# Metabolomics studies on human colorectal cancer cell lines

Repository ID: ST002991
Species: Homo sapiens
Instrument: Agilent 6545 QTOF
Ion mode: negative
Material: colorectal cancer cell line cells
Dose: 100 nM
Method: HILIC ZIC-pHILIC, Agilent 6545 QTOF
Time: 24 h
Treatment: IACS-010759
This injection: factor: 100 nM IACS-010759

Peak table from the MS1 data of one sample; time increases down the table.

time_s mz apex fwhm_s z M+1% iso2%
1826 255.233 1.1e4 82 - - -
1827 342.026 3.9e3 35 - - -
1827 380.998 2.9e3 5 - - -
1828 250.977 4.0e3 36 - - -
1829 981.013 4.0e3 46 - - -
1829 251.049 2.6e3 7 - - -
1830 283.283 5.1e3 100 - - -
1831 254.002 2.2e3 6 - - -
1833 494.996 3.8e3 4 - - -
1834 616.092 2.5e3 5 - - -
1834 635.079 2.1e3 35 - - -
1836 224.022 2.4e3 6 - - -
1837 416.112 3.7e3 22 - - -
1838 346.936 2.7e3 37 - - -
1838 581.959 2.3e3 72 - - -
1838 354.079 2.2e3 14 - - -
1838 344.063 2.5e3 29 - - -
1840 166.070 2.3e3 70 - - -
1840 251.031 4.4e3 22 - - -
1840 544.995 3.7e3 5 - - -
1841 433.068 4.4e3 68 - - -
1842 239.140 4.6e3 68 - - -
1842 297.173 2.3e3 11 - - -
1842 418.100 5.4e3 5 - - -
1842 86.022 2.2e3 3 - - -
1842 451.101 2.1e3 3 - - -
1843 599.100 2.8e3 36 - - -
1843 616.094 2.3e3 7 - - -
1844 616.066 4.6e3 48 - - -
1845 560.900 4.5e3 20 - - -
1846 345.938 2.2e3 32 - - -
1846 250.997 2.1e3 10 - - -
1846 380.909 2.1e3 16 - - -
1847 163.988 6.0e3 37 - - -
1847 233.039 2.5e3 24 - - -
1847 224.019 2.4e3 28 - - -
1848 794.951 5.0e3 85 - - -
1848 235.008 3.3e3 32 - - -
1848 141.924 2.9e3 44 - - -
1849 444.996 3.4e3 9 - - -
